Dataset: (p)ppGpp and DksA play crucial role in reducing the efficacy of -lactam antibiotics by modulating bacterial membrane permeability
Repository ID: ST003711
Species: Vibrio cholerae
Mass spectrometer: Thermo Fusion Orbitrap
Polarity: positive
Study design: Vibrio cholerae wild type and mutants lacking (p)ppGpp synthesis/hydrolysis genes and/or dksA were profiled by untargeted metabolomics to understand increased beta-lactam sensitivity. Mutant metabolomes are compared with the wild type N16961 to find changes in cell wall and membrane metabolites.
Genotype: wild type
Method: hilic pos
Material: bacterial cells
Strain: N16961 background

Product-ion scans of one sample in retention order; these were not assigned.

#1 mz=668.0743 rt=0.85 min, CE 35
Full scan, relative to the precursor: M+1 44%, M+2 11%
Large, over 33%: 377.011, 516.054, 668.076. Medium, 8 to 33%: 156.045, 395.022, 393.006, 413.031, 349.015, 529.035, 368.039, 534.065, 514.023, 293.081, 361.016.

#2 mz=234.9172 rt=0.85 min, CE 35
Large, over 33%: 136.940, 101.060, 59.049, 57.034. Medium, 8 to 33%: 52.938, 86.977, 89.116, 61.967.

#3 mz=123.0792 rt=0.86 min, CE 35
Large, over 33%: 82.053, 96.045, 80.050, 108.068. Medium, 8 to 33%: 62.968, 64.061, 62.058, 78.113, 55.046.

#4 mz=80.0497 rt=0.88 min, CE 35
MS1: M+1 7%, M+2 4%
Large, over 33%: 80.050. Small, up to 8%: 53.039.

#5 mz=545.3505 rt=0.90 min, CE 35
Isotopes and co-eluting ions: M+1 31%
Large, over 33%: 59.061.

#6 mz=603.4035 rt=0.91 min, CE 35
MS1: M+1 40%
Large, over 33%: 59.061. Medium, 8 to 33%: 545.353. Small, up to 8%: 95.086, 69.070, 83.086, 81.070.

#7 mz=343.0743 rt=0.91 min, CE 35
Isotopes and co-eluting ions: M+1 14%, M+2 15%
Large, over 33%: 343.075. Medium, 8 to 33%: 52.378, 134.466, 74.272, 123.327, 64.442, 79.328, 55.473, 55.994, 61.379.

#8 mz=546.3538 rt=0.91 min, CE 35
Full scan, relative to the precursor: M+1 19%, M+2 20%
Large, over 33%: 59.061. Small, up to 8%: 60.064.

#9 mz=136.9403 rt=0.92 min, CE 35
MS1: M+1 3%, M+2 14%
Large, over 33%: 81.070, 74.023.

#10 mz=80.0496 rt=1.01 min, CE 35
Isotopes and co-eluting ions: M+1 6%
Large, over 33%: 80.050. Small, up to 8%: 53.039.

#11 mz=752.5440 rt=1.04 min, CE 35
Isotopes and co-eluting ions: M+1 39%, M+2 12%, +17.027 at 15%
Large, over 33%: 376.261, 377.264. Medium, 8 to 33%: 563.506, 302.187. Small, up to 8%: 293.187, 303.191, 209.129, 57.070, 292.203, 294.191, 95.086.

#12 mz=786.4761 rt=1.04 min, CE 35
Large, over 33%: 210.977, 786.479, 377.264, 376.261. Medium, 8 to 33%: 378.267. Small, up to 8%: 211.981, 576.509, 614.466, 410.222, 95.086, 57.070, 311.296, 393.259, 227.201.

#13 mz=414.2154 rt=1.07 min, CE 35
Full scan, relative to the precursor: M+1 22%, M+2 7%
Large, over 33%: 414.217. Small, up to 8%: 119.086.

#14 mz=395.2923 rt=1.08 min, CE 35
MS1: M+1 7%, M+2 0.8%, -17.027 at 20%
Large, over 33%: 378.268. Medium, 8 to 33%: 377.265. Small, up to 8%: 304.194, 57.070, 303.191, 210.133, 295.193, 58.074, 294.190, 209.129.

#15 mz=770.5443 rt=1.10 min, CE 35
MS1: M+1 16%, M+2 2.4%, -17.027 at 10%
Large, over 33%: 377.265, 376.261, 378.268. Small, up to 8%: 394.291, 302.188, 303.191, 393.288, 293.187, 294.191, 395.294.

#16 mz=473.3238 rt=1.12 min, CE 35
Large, over 33%: 59.061. Medium, 8 to 33%: 473.325.

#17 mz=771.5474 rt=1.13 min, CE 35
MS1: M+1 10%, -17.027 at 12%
Large, over 33%: 377.264, 378.267, 376.261. Medium, 8 to 33%: 379.270. Small, up to 8%: 394.291, 303.191, 395.294, 302.187, 294.190, 304.193, 393.287.

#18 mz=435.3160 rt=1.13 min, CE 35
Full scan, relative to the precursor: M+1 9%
Large, over 33%: 59.061. Small, up to 8%: 60.064, 435.317, 89.060, 120.089, 119.086, 60.058.

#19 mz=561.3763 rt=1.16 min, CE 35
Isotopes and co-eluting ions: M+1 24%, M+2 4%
Large, over 33%: 561.378. Small, up to 8%: 59.060.

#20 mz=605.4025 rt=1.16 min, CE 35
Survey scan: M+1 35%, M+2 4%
Large, over 33%: 605.405. Small, up to 8%: 227.201.

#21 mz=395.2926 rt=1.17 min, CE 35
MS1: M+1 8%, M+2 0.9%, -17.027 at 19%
Large, over 33%: 378.267. Medium, 8 to 33%: 377.264. Small, up to 8%: 304.194, 57.070, 303.191, 210.133, 295.193, 58.074.

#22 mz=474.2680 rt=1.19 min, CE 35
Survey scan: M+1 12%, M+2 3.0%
Large, over 33%: 59.061. Small, up to 8%: 60.064, 60.058.

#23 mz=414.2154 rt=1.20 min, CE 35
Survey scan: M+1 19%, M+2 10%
Large, over 33%: 414.217. Small, up to 8%: 119.086.

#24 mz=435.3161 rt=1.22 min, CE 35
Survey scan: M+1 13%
Large, over 33%: 59.061. Small, up to 8%: 60.064, 435.318, 197.021.

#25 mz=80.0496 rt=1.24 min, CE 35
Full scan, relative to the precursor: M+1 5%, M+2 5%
Large, over 33%: 80.050. Small, up to 8%: 53.039.

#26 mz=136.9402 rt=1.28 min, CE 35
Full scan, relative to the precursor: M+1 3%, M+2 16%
Large, over 33%: 81.070, 95.086, 117.106, 76.878.

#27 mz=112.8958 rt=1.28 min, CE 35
Large, over 33%: 112.896, 70.065, 84.081, 62.079, 62.011.

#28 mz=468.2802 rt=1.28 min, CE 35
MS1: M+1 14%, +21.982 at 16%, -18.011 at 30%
Large, over 33%: 314.278, 313.275, 57.070, 98.985, 155.011. Medium, 8 to 33%: 123.869, 89.060, 57.018, 252.216, 65.055, 202.210, 140.177, 112.927.

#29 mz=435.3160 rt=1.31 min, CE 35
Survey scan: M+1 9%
Large, over 33%: 59.061. Medium, 8 to 33%: 60.064. Small, up to 8%: 435.318, 433.514, 116.859, 421.006.

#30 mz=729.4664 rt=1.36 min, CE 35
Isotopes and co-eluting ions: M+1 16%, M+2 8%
Large, over 33%: 729.469, 179.983. Medium, 8 to 33%: 686.427. Small, up to 8%: 589.520, 136.941, 227.201, 161.972, 588.450, 180.986, 685.422, 550.493, 95.086, 89.060, 69.070.

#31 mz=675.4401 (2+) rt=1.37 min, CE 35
Large, over 33%: 227.201. Medium, 8 to 33%: 89.060, 133.087, 534.462. Small, up to 8%: 228.205, 87.044, 535.471, 177.113, 95.086, 73.029, 173.534, 617.198, 111.044, 83.086.

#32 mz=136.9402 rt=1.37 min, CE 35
Large, over 33%: 81.070. Medium, 8 to 33%: 132.095, 55.949, 50.057, 67.067, 60.987.

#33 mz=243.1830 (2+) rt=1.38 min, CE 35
Large, over 33%: 102.092, 243.184. Medium, 8 to 33%: 302.197, 123.117, 81.070, 62.060, 84.081. Small, up to 8%: 424.308, 128.108, 103.095, 303.200, 124.121, 67.055, 58.065.

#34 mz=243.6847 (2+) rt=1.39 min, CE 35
Large, over 33%: 102.092. Medium, 8 to 33%: 302.197, 123.117, 81.070, 62.060, 243.685, 84.081. Small, up to 8%: 103.095, 424.307, 303.201, 128.108, 226.181, 67.054, 124.121.

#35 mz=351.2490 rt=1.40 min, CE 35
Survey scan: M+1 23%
Large, over 33%: 90.055, 234.171, 230.213, 220.155, 288.255, 206.140. Medium, 8 to 33%: 351.249, 262.203, 248.187, 150.004, 149.982, 244.227, 320.008, 88.076.

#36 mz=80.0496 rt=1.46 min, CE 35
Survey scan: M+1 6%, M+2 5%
Large, over 33%: 80.050. Medium, 8 to 33%: 53.039.

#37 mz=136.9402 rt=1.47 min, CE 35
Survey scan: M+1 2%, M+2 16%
Large, over 33%: 81.070, 119.036, 95.086, 94.914.

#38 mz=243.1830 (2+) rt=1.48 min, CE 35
Large, over 33%: 102.092, 243.184, 302.197. Medium, 8 to 33%: 123.117, 84.081, 81.070, 103.095, 62.060. Small, up to 8%: 112.896, 63.434, 330.367, 94.930, 103.177, 472.746.

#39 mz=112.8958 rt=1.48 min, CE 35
Large, over 33%: 112.896. Medium, 8 to 33%: 90.103, 86.065.

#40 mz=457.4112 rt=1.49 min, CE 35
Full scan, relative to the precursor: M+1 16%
Large, over 33%: 296.295, 149.993, 62.015, 112.896, 177.020, 149.975, 196.215, 239.163, 403.450.

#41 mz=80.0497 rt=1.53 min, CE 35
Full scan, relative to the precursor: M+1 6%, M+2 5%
Large, over 33%: 80.050. Small, up to 8%: 53.039.

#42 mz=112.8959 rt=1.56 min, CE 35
Large, over 33%: 112.896. Medium, 8 to 33%: 62.347, 91.342, 95.385, 106.645, 96.880, 66.102, 55.453, 63.585, 55.245, 82.825.

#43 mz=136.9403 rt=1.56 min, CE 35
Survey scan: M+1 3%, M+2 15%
Large, over 33%: 81.070, 119.035, 97.979, 74.883.

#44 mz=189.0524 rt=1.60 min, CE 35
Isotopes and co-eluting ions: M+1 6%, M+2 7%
Large, over 33%: 112.896, 114.894. Medium, 8 to 33%: 104.890, 98.984.

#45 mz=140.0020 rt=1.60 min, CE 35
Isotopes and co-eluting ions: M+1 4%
Large, over 33%: 69.034, 72.151, 51.596, 54.629, 99.241, 73.010, 74.488, 83.291.

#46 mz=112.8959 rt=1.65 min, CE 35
Large, over 33%: 112.896. Medium, 8 to 33%: 70.065, 53.278, 101.459, 59.283, 109.828.

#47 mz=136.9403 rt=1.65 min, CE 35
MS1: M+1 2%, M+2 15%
Large, over 33%: 81.070, 95.085, 109.854, 106.925, 50.951.

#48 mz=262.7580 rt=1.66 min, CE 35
Large, over 33%: 112.896, 114.893. Small, up to 8%: 59.049, 167.864, 66.981, 146.971, 147.161, 85.102, 196.870.

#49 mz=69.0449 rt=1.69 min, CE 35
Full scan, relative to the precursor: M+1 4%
Large, over 33%: 69.045. Small, up to 8%: 62.300, 56.957.

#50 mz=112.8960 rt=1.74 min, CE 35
Large, over 33%: 112.896. Medium, 8 to 33%: 64.093, 86.056, 62.957.

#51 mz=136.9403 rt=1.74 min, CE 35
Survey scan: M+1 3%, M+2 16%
Large, over 33%: 81.070. Medium, 8 to 33%: 91.098, 79.055.

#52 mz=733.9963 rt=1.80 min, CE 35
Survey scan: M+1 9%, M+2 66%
Large, over 33%: 108.993, 305.977, 91.967, 358.981, 307.975, 360.978, 197.973, 199.971, 110.991. Medium, 8 to 33%: 303.980, 252.974, 93.964, 356.984, 250.977.

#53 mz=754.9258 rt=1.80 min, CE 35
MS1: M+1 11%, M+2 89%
Large, over 33%: 129.923, 112.896, 326.907, 220.900, 379.910, 381.908, 218.903, 328.904, 114.893, 131.920. Medium, 8 to 33%: 324.909, 273.904, 271.907, 147.933.

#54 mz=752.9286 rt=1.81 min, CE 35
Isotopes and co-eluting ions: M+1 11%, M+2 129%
Large, over 33%: 129.923, 379.911, 112.896, 326.907, 218.903, 324.910, 377.913, 220.900, 381.907. Medium, 8 to 33%: 273.904, 328.904, 131.920, 271.907, 114.893.

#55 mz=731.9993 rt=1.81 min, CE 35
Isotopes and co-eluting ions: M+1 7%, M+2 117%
Large, over 33%: 108.993, 305.977, 358.981, 91.967, 303.980, 197.974. Medium, 8 to 33%: 199.971, 356.984, 360.978, 110.991, 250.977, 252.974, 307.975, 93.964.

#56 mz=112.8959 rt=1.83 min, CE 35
Large, over 33%: 112.896. Medium, 8 to 33%: 75.074, 61.026, 82.069.

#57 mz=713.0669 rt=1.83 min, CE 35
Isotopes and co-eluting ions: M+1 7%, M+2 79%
Large, over 33%: 285.048, 179.041, 287.045, 177.044, 88.064, 283.051, 338.051. Medium, 8 to 33%: 340.048, 71.037, 90.061, 181.038, 232.045, 336.054. Small, up to 8%: 289.042.

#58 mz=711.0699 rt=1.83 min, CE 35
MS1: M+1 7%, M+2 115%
Large, over 33%: 285.048, 177.044, 283.051, 179.041, 88.064, 338.051. Medium, 8 to 33%: 287.045, 336.054, 340.049, 71.037, 232.044, 230.048. Small, up to 8%: 90.061, 391.055.

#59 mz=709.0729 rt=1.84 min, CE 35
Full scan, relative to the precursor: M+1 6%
Large, over 33%: 283.051, 177.044, 285.048, 88.064. Medium, 8 to 33%: 336.054, 338.051, 179.041, 71.037, 230.047. Small, up to 8%: 389.058, 232.045, 391.055, 105.091, 124.041.

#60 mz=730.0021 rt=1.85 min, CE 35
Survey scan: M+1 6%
Large, over 33%: 108.993, 303.980, 91.967, 356.984, 305.977, 197.974, 358.981. Medium, 8 to 33%: 250.976, 199.971, 126.020, 110.990. Small, up to 8%: 252.974, 209.154, 400.104.

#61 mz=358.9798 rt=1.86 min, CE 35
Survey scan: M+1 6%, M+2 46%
Large, over 33%: 116.053, 88.022, 358.981. Medium, 8 to 33%: 91.967, 229.974, 59.990, 236.968, 57.009, 252.990, 76.051. Small, up to 8%: 62.015.

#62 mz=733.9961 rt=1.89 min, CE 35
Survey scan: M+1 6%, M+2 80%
Large, over 33%: 108.993, 305.977, 91.967, 358.981, 360.978, 307.975, 199.970, 110.991. Medium, 8 to 33%: 197.973, 303.980, 252.974, 93.964, 356.984, 250.977.

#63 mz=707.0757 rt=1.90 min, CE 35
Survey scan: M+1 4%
Large, over 33%: 283.051, 177.044, 336.054. Medium, 8 to 33%: 88.064, 230.047, 71.037. Small, up to 8%: 389.058, 194.071, 105.091, 124.041, 353.038, 638.086.

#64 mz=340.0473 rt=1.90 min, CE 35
Large, over 33%: 150.000, 150.010, 166.073, 88.064, 84.924, 71.926, 149.972, 296.058, 150.018, 149.982, 216.802.

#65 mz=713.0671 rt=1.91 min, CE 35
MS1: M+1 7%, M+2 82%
Large, over 33%: 179.041, 177.044. Medium, 8 to 33%: 338.051, 285.048, 340.048, 181.038, 287.045, 283.051, 336.054. Small, up to 8%: 342.046.

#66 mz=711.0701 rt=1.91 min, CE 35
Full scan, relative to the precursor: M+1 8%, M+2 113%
Large, over 33%: 285.048, 177.044, 283.051, 179.041, 88.064, 338.051. Medium, 8 to 33%: 287.045, 336.054, 71.037, 340.048, 230.047. Small, up to 8%: 232.045, 90.061, 391.054.

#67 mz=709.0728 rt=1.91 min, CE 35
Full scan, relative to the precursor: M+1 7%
Large, over 33%: 283.051, 177.044, 285.048, 88.064. Medium, 8 to 33%: 336.054, 338.051, 179.041, 230.048, 71.037. Small, up to 8%: 232.045, 105.090, 391.055, 389.058, 194.071.

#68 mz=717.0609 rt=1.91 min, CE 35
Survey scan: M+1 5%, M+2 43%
Large, over 33%: 287.045, 179.041, 285.048, 289.042, 181.038, 88.064, 340.049. Medium, 8 to 33%: 177.044, 342.046, 90.061, 575.506, 338.052, 71.037, 283.051.

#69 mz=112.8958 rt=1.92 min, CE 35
Large, over 33%: 112.896. Medium, 8 to 33%: 56.050, 59.909, 70.065.

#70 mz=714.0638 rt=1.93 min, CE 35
Large, over 33%: 285.048, 179.041, 287.045, 177.044, 88.064, 338.051, 340.049, 283.051. Medium, 8 to 33%: 286.044, 181.038, 90.061, 71.037, 339.049, 232.044.

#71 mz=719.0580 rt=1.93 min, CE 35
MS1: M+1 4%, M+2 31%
Large, over 33%: 179.041, 181.038, 342.045. Medium, 8 to 33%: 287.045, 177.044, 289.042, 340.048, 577.520, 183.035, 344.043, 285.048, 578.524. Small, up to 8%: 338.052, 291.039.

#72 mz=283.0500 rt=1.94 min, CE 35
Large, over 33%: 52.029, 249.230, 210.904, 61.958, 131.873.

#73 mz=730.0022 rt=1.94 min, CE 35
Large, over 33%: 108.993, 303.980, 356.984, 91.967, 305.977, 197.973, 358.981. Medium, 8 to 33%: 250.977, 199.971, 252.974, 126.020, 110.990. Small, up to 8%: 93.964, 55.990.

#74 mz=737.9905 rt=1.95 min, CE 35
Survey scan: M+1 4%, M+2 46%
Large, over 33%: 108.993, 307.975, 110.991, 360.978, 91.967, 199.971, 362.975, 309.972, 305.977, 93.964, 201.968. Medium, 8 to 33%: 254.971, 358.980, 197.973.

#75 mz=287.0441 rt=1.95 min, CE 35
Large, over 33%: 230.248, 93.107, 231.253, 79.981, 232.874, 71.049.

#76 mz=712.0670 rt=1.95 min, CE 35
Large, over 33%: 285.048, 177.044, 283.051, 179.041, 338.051, 88.064, 287.045. Medium, 8 to 33%: 340.048, 336.054, 71.037, 286.044, 339.048, 232.045, 391.054.

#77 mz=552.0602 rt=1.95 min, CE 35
Large, over 33%: 285.048, 177.044, 179.041, 88.064, 338.052, 283.051, 340.048, 71.037. Medium, 8 to 33%: 287.046, 336.054, 90.061, 446.055, 50.066, 85.034.

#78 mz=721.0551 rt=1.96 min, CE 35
Large, over 33%: 289.042, 287.045, 179.041, 181.038. Medium, 8 to 33%: 342.046, 90.061, 344.042, 291.040, 88.064, 183.035, 285.048, 340.048, 177.044, 73.034.

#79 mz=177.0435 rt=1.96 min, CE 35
Large, over 33%: 158.082, 128.071, 78.965, 121.064.

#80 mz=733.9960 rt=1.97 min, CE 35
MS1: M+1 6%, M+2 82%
Large, over 33%: 108.993, 305.977, 91.967, 358.981, 360.978, 307.975, 199.971, 197.973, 110.991. Medium, 8 to 33%: 303.980, 93.964, 252.974, 356.984, 201.968.

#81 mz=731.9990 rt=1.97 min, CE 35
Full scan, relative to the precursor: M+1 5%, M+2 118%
Large, over 33%: 108.993, 91.967, 305.978, 358.981, 197.974, 303.980, 199.971. Medium, 8 to 33%: 356.984, 360.978, 110.991, 307.974, 250.977, 252.974, 93.964.

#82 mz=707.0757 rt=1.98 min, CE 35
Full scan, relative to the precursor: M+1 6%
Large, over 33%: 283.051, 177.044, 336.054. Medium, 8 to 33%: 88.064, 230.047, 71.037. Small, up to 8%: 194.070, 389.059, 105.091, 124.041.

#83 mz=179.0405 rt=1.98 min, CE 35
Large, over 33%: 173.536, 168.253, 52.498, 141.250, 114.374, 50.761, 50.654, 158.517, 52.039, 54.196, 99.877, 72.133, 52.515, 51.588.

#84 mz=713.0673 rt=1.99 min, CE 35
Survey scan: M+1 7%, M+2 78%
Large, over 33%: 179.041, 177.044. Medium, 8 to 33%: 338.051, 285.048, 340.048, 181.038, 287.045, 283.051, 336.054. Small, up to 8%: 342.045.

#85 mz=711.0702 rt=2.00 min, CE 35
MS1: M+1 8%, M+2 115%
Large, over 33%: 285.048, 177.044, 283.051, 179.041, 338.051, 88.064. Medium, 8 to 33%: 287.045, 336.054, 71.037, 340.048, 230.047, 232.044. Small, up to 8%: 90.061, 391.055.

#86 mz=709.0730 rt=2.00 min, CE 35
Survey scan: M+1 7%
Large, over 33%: 283.051, 177.044, 285.048, 88.064. Medium, 8 to 33%: 336.054, 338.051, 179.041, 71.037, 230.047. Small, up to 8%: 232.044, 391.055, 194.071, 124.041, 389.057.

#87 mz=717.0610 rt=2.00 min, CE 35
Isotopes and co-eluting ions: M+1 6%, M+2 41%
Large, over 33%: 287.045, 179.041, 285.048, 289.042, 181.038, 340.048, 88.064. Medium, 8 to 33%: 342.045, 177.044, 90.061, 338.051, 71.037, 283.051, 232.044.

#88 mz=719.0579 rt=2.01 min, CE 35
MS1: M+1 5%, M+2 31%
Large, over 33%: 287.045, 289.042, 179.041, 181.038, 285.048, 342.046, 88.064. Medium, 8 to 33%: 90.061, 340.048, 177.044, 344.043, 291.039, 183.035, 577.520.

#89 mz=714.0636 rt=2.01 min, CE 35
Large, over 33%: 285.048, 179.041, 287.045, 177.044, 338.051, 88.064, 340.048, 283.051. Medium, 8 to 33%: 71.037, 339.049, 181.038, 286.044, 90.061, 289.042.

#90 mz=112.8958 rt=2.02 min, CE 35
Large, over 33%: 112.896, 56.050, 64.937.

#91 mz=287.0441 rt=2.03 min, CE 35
Large, over 33%: 62.897, 134.966, 251.082, 57.017, 92.014, 112.912.
